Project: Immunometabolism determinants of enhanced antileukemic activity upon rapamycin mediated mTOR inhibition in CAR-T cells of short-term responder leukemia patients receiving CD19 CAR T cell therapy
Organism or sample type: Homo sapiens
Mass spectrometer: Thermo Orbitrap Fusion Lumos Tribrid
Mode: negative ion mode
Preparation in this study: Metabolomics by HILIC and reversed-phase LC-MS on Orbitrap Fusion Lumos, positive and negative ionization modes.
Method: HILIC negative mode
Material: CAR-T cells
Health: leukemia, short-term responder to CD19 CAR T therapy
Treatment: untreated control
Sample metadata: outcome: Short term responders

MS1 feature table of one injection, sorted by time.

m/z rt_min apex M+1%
159.0663 9.68 7.6e4 -
132.9235 9.68 5.5e4 -
215.0924 9.68 4.4e4 -
447.0984 9.68 4.2e4 -
115.0401 9.68 2.0e5 -
243.0096 9.68 7.0e4 -
307.0864 9.68 5.0e4 -
123.9021 9.70 2.8e5 -
96.9763 9.70 2.7e5 -
212.9648 9.70 4.5e4 -
119.0170 9.71 4.5e5 -
156.9975 9.71 1.6e5 -
100.0041 9.71 5.4e4 -
158.9932 9.71 5.4e4 -
300.0671 9.72 5.7e4 -
98.0248 9.73 2.8e5 -
325.0889 9.74 1.8e5 12
298.0699 9.74 1.5e5 -
116.0100 9.74 1.5e5 -
116.9340 9.74 5.2e4 -
218.1033 9.75 1.1e5 -
212.0905 9.76 4.2e4 -
201.9061 9.77 5.1e4 -
196.9020 9.78 8.8e4 -
130.0510 9.78 5.0e4 -
116.0100 9.79 1.8e5 -
352.0433 9.79 6.7e4 -
119.0170 9.80 5.2e5 -
234.9758 9.80 1.6e5 -
325.0243 9.80 1.1e5 -
254.9610 9.80 1.0e5 -
201.0255 9.80 8.6e4 -
144.9235 9.80 6.5e4 -
236.9712 9.80 6.2e4 -
349.0687 9.80 5.4e4 -
273.8911 9.80 4.6e4 -
223.0201 9.80 4.4e4 -
198.8972 9.80 4.3e4 -
270.9260 9.80 4.3e4 -
154.9475 9.81 1.5e5 -
127.0013 9.81 1.1e5 -
299.0061 9.81 6.0e4 -
98.9720 9.82 5.1e5 -
256.9610 9.82 9.7e4 -
173.9575 9.82 7.4e4 -
236.9529 9.83 3.1e5 -
196.9943 9.83 3.0e5 -
108.9020 9.83 1.1e5 -
135.9210 9.83 9.4e4 -
232.9791 9.83 8.5e4 -
143.9915 9.83 7.8e4 -
110.8991 9.83 6.7e4 -
239.0076 9.83 6.1e4 -
270.9349 9.83 4.6e4 -
198.9904 9.83 4.4e4 -
132.9464 9.84 2.5e5 -
263.0520 9.84 1.9e5 -
101.0245 9.84 1.7e5 -
162.9399 9.84 1.6e5 -
103.0401 9.84 8.7e4 -
221.0307 9.85 2.6e5 -
159.9653 9.85 1.9e5 -
87.0200 9.85 1.7e5 -
328.9006 9.85 9.1e4 -
281.1077 9.85 7.5e4 -
426.8776 9.85 7.3e4 -
244.0826 9.85 7.1e4 -
273.9787 9.85 6.3e4 -
134.0473 9.85 5.9e4 -
262.0934 9.85 5.2e4 -
428.8756 9.85 5.0e4 -
263.0972 9.86 3.4e5 -
147.0676 9.86 5.7e4 -
233.0867 9.86 4.8e4 -
156.9820 9.87 4.3e5 -
144.9733 9.87 4.1e5 -
157.0028 9.88 1.6e5 -
210.9626 9.89 7.4e4 -
97.9771 9.89 4.7e4 -
128.9596 9.90 1.3e5 -
394.2520 9.90 1.0e5 -
187.0014 9.90 5.4e4 -
157.2613 9.90 4.6e4 -
156.7209 9.90 4.3e4 -
240.9522 9.91 3.1e5 -
534.8838 9.91 2.2e5 15
744.8544 9.91 1.5e5 22
632.8613 9.91 1.2e5 19
356.9415 9.91 1.1e5 -
139.9757 9.91 1.1e5 -
454.9193 9.91 1.1e5 -
146.9261 9.91 1.0e5 -
171.0066 9.91 9.9e4 -
552.8969 9.91 7.6e4 -
730.8389 9.91 5.2e4 -
148.9247 9.91 5.0e4 -
324.9136 9.91 4.8e4 -
159.1262 9.91 4.1e4 -
228.0643 9.92 1.1e5 -
280.9655 9.92 5.7e4 -
130.9312 9.93 1.2e5 -
132.9295 9.94 6.4e4 -
221.0600 9.97 4.6e4 -
119.0170 9.98 4.9e5 -
221.0307 9.98 3.0e5 -
121.0295 9.98 1.4e5 -
223.0281 9.98 8.5e4 -
273.9786 9.98 5.5e4 -
87.0200 9.99 2.4e5 -
98.9719 9.99 1.8e5 -
532.9250 9.99 5.5e4 -
132.9465 10.00 2.3e5 -
159.9653 10.00 2.1e5 -
434.9480 10.00 1.2e5 11
101.0244 10.01 3.7e5 -
112.9226 10.01 1.9e5 -
336.9711 10.01 1.7e5 -
295.0647 10.01 4.7e4 -
330.9008 10.02 4.6e4 -
217.0483 10.03 4.1e5 6
123.9021 10.03 1.8e5 -
162.9399 10.03 1.7e5 -
134.9436 10.03 8.1e4 -
238.9940 10.03 8.1e4 -
114.9363 10.03 6.9e4 -
466.8891 10.03 4.4e4 -
125.9000 10.03 8.0e4 -
114.9205 10.04 7.1e4 -
160.0615 10.06 6.3e4 -
116.0354 10.07 1.2e5 -
368.9121 10.07 4.4e4 -
100.9337 10.09 1.1e5 -
135.9209 10.09 7.8e4 -
85.0044 10.10 3.9e5 -
108.9020 10.10 7.1e4 -
252.9784 10.10 6.4e4 -
110.8991 10.10 4.2e4 -
158.9391 10.11 4.2e5 -
236.9529 10.13 3.4e5 -
314.9802 10.13 6.2e4 -
115.9207 10.13 5.6e4 -
212.9648 10.13 4.6e4 -
177.0339 10.14 8.7e4 -
270.9350 10.14 7.5e4 -
196.9018 10.14 7.0e4 -
235.0758 10.14 5.2e4 -
144.9235 10.14 5.1e4 -
250.9816 10.15 1.5e5 -
248.9734 10.15 6.7e4 -
116.0100 10.15 6.7e4 -
159.9392 10.15 5.5e4 -
330.9559 10.15 4.4e4 -
244.0674 10.16 1.1e5 -
272.8832 10.16 1.0e5 -
195.9058 10.16 5.7e4 -
146.0459 10.16 5.0e4 -
148.0438 10.18 5.4e4 -
196.9943 10.20 4.4e5 -
278.0005 10.20 1.3e5 -
218.0604 10.20 5.9e4 -
256.9610 10.21 1.6e5 -
115.0037 10.21 1.1e5 -
328.9590 10.21 4.3e4 -
194.9059 10.22 4.0e5 -
96.9763 10.22 3.0e5 -
115.0401 10.22 2.0e5 -
349.0479 10.22 1.5e5 13
292.9459 10.22 9.4e4 -
99.9258 10.22 6.3e4 -
154.9475 10.23 2.5e5 -
260.0710 10.23 1.1e5 -
292.8915 10.23 9.3e4 -
234.9210 10.23 8.5e4 -
114.9341 10.23 7.8e4 -
219.9775 10.23 4.2e4 -
117.9287 10.23 1.8e5 8
352.0223 10.23 4.8e4 -
287.9115 10.23 4.2e4 -
210.9313 10.24 3.6e5 -
286.9120 10.24 2.6e5 -
288.9088 10.24 1.1e5 -
309.0295 10.24 1.0e5 -
134.8947 10.24 9.5e4 -
325.0034 10.24 8.6e4 -
170.8332 10.24 8.2e4 -
209.9342 10.24 8.0e4 -
212.9272 10.24 6.2e4 -
168.8362 10.24 5.5e4 -
162.8391 10.24 5.2e4 -
160.8421 10.24 5.1e4 -
336.0485 10.24 5.0e4 -
118.9269 10.24 4.5e4 -
313.9311 10.25 1.3e5 -
233.9243 10.25 7.9e4 -
214.0082 10.25 4.3e4 -
129.0306 10.26 2.4e5 -
86.0248 10.26 1.2e5 -
173.9575 10.28 1.4e5 -
221.0601 10.28 8.9e4 -
235.9536 10.29 3.5e5 -
